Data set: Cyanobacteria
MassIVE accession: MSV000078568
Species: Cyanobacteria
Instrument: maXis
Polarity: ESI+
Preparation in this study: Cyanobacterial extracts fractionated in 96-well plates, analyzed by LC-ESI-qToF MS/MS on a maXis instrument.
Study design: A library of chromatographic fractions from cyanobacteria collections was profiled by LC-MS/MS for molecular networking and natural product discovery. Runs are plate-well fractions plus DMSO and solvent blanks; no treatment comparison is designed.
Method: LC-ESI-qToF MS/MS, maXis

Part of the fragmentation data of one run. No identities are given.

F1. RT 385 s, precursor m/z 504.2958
436.3078, 100; 354.3647, 37; 228.1323, 36
283.1429, 34; 273.0018, 33; 431.2137, 32
116.0695, 31; 200.1073, 29; 502.7723, 29
274.2066, 27; 360.1823, 27; 379.0056, 25
484.7369, 25; 223.0986, 24; 263.8856, 24
288.9081, 24; 350.1553, 23; 109.0997, 23
262.0977, 23; 397.1834, 23; 476.2350, 23
205.1639, 22; 314.1744, 22; 495.3006, 22
372.1791, 22; 381.1814, 22; 151.1295, 21
243.2257, 21; 470.7831, 21; 243.1419, 20
419.1864, 20

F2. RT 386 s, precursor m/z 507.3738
494.3104, 100; 504.2913, 29; 505.2933, 26
244.1237, 22; 389.1852, 16; 149.1302, 15
286.1371, 13; 466.5270, 13; 207.1729, 12
447.8690, 12; 440.6836, 12; 461.2177, 12
176.0667, 12; 421.1816, 12; 243.1181, 11
300.1443, 11; 494.3847, 11; 420.2958, 10
422.1992, 10; 350.1593, 10; 465.2599, 10
259.0013, 10; 333.8458, 10; 139.0743, 9
266.9106, 9; 381.1786, 9; 425.4850, 9
458.7964, 9; 205.1613, 9; 230.1176, 9
258.2012, 9; 287.1524, 9; 505.2423, 7

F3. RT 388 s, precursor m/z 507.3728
494.3121, 100; 300.1406, 23; 436.3159, 21
505.2842, 20; 135.0576, 15; 495.3095, 15
224.0895, 14; 470.7961, 12; 243.1171, 12
487.2596, 12; 436.8607, 12; 141.9948, 12
404.2865, 12; 342.1616, 11; 372.6669, 11
446.2108, 11; 497.6553, 11; 276.9420, 11
448.8504, 11; 114.0544, 11; 193.1582, 11
442.1424, 11; 448.0202, 11; 484.8509, 11
302.1643, 10; 360.2292, 10; 456.5269, 10
504.2917, 10; 171.0591, 10; 186.0864, 10
433.2038, 10; 441.2014, 10; 244.1484, 10
262.2122, 10; 313.2827, 10; 345.4124, 10

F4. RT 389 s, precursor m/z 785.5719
226.9532, 100; 598.9799, 84; 744.2178, 81
484.2678, 77; 672.9273, 77; 657.9222, 75
538.7907, 74; 463.1409, 71; 675.0300, 71
350.1624, 68; 177.0421, 67; 609.2319, 67
783.6302, 65; 534.2995, 62; 676.0231, 62
726.9357, 62; 724.7643, 61; 369.2208, 59
506.8869, 59; 393.2743, 58; 410.9476, 58
316.0995, 56; 521.0668, 55; 611.4197, 55
656.2592, 55; 699.2131, 55; 711.7243, 55
195.1387, 54; 200.9498, 54; 300.1472, 54
379.0246, 54; 380.1490, 54; 621.6829, 54
719.0698, 54; 728.4174, 54; 416.0262, 52

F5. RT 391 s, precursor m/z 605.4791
464.1925, 100; 213.9791, 58; 572.2969, 57
511.2472, 56; 584.3473, 55; 511.5172, 52
589.3417, 51; 517.5164, 49; 484.4565, 48
152.9699, 47; 376.8661, 47; 377.1057, 46
568.3712, 43; 586.2346, 43; 385.1789, 41
546.2969, 41; 226.9525, 40; 491.8785, 40
362.1883, 39; 402.3401, 39; 423.8401, 39
465.2122, 39; 392.1742, 36; 583.2417, 30

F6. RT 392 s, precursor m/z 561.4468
396.1529, 100; 306.2601, 91; 250.1111, 86
242.9278, 82; 450.1837, 77; 158.9668, 76
197.0813, 70; 513.8469, 68; 224.0508, 65
295.1793, 65; 321.1582, 65; 360.2261, 64
370.1892, 64; 379.1567, 64; 412.2763, 64
193.0650, 62; 394.1907, 62; 482.8722, 62
175.1541, 61; 248.1698, 59; 324.1394, 59
541.3580, 59; 544.7805, 56; 220.9340, 55
248.0758, 55; 384.2149, 55; 559.3220, 55
314.6861, 53; 446.8331, 53; 464.7960, 53
476.8302, 53; 288.9233, 51; 430.2499, 51
502.2631, 39

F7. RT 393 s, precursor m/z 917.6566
556.2904, 100; 789.9854, 88; 226.9534, 86
545.2424, 77; 826.2326, 74; 446.8709, 72
564.0195, 72; 605.2553, 72; 807.8027, 69
815.8829, 69; 289.9442, 65; 557.2766, 65
646.8825, 63; 657.1778, 63; 419.9814, 62
512.9495, 58; 690.7828, 58; 710.9554, 58
163.0271, 57; 566.9346, 57; 677.9810, 57
791.0129, 57; 684.2238, 54

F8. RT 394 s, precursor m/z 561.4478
288.9199, 100; 396.1630, 79; 356.8999, 75
263.1393, 74; 430.2576, 71; 310.9445, 70
536.5253, 70; 539.5858, 70; 288.9622, 68
144.0964, 66; 210.0758, 66; 540.4310, 65
306.1311, 61; 350.8891, 61; 382.2473, 61
556.2963, 61; 524.3266, 60; 370.7866, 58
375.1873, 58; 490.2944, 58; 491.3041, 58
558.3339, 58; 250.0999, 56; 278.7331, 56
480.9847, 56; 522.1351, 56; 260.1552, 55
436.9270, 53; 460.5152, 53; 492.3066, 53
498.3000, 53; 541.3670, 53; 176.0691, 52
303.1440, 52; 316.1386, 52; 350.1663, 51

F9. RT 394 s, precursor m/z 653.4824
552.0458, 100; 651.4100, 96; 645.3798, 94
196.0294, 90; 405.1270, 83; 362.9236, 79
477.2864, 79; 514.2712, 79; 470.7915, 77
177.0763, 75; 522.1579, 75; 573.4970, 75
350.1514, 73; 362.0518, 73; 611.3856, 73
641.7802, 73; 649.3343, 69; 226.9487, 67
321.1254, 63; 650.4445, 63

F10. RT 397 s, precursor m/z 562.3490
490.2780, 100; 248.0894, 66; 502.2676, 66
417.2200, 65; 551.8673, 64; 226.9627, 63
356.9106, 61; 460.8691, 61; 316.1912, 59
396.1547, 59; 431.2479, 59; 363.1671, 57
376.2055, 57; 435.1810, 55; 491.2731, 54
288.9272, 53; 361.7749, 53; 434.1729, 53
466.5343, 51; 518.2264, 51; 528.5018, 51
485.9811, 50; 317.1934, 48; 451.8818, 48
371.2154, 47; 546.4018, 47; 456.8959, 46
220.9306, 45; 338.1236, 45; 362.1581, 45
412.2675, 45; 430.2514, 45; 467.0072, 45
519.5093, 45; 222.0086, 44; 262.2035, 44

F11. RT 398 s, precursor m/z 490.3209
418.2440, 100; 419.2563, 94; 304.1823, 92
288.9236, 78; 424.1917, 67; 453.2958, 67
332.3411, 66; 387.7093, 66; 330.0883, 65
287.2255, 59; 107.9637, 57; 296.1231, 57
421.1722, 57; 467.3383, 55; 211.8994, 54
356.9009, 54; 342.1498, 53; 168.1379, 52
226.9485, 52; 345.2008, 52; 233.0181, 51
167.1415, 48; 245.0535, 48; 276.9315, 47
383.1555, 47; 418.8108, 47; 279.1481, 46
289.9202, 46; 425.2046, 46; 429.0543, 46
453.8425, 45; 259.0614, 43; 282.8611, 43
457.5427, 43; 278.2445, 42; 305.1860, 42

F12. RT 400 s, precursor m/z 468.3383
167.1416, 100; 264.1922, 52; 236.1990, 34
466.5321, 20; 379.2589, 16; 168.1470, 14
102.0683, 11; 302.1649, 10; 207.8143, 10
446.6805, 9; 318.2183, 9; 237.1966, 9
387.0275, 9; 466.0999, 9; 332.9180, 9
429.0128, 9; 465.3148, 8; 270.3148, 8
380.2647, 8; 390.2249, 8; 450.2838, 8
262.9224, 8; 345.1932, 8; 465.1680, 8
265.2120, 7; 289.1814, 7; 378.2623, 7
404.2560, 7; 443.8333, 7; 282.2019, 7
370.8433, 7; 179.1345, 7; 257.2387, 7
306.8760, 7; 466.6973, 7; 385.1900, 7
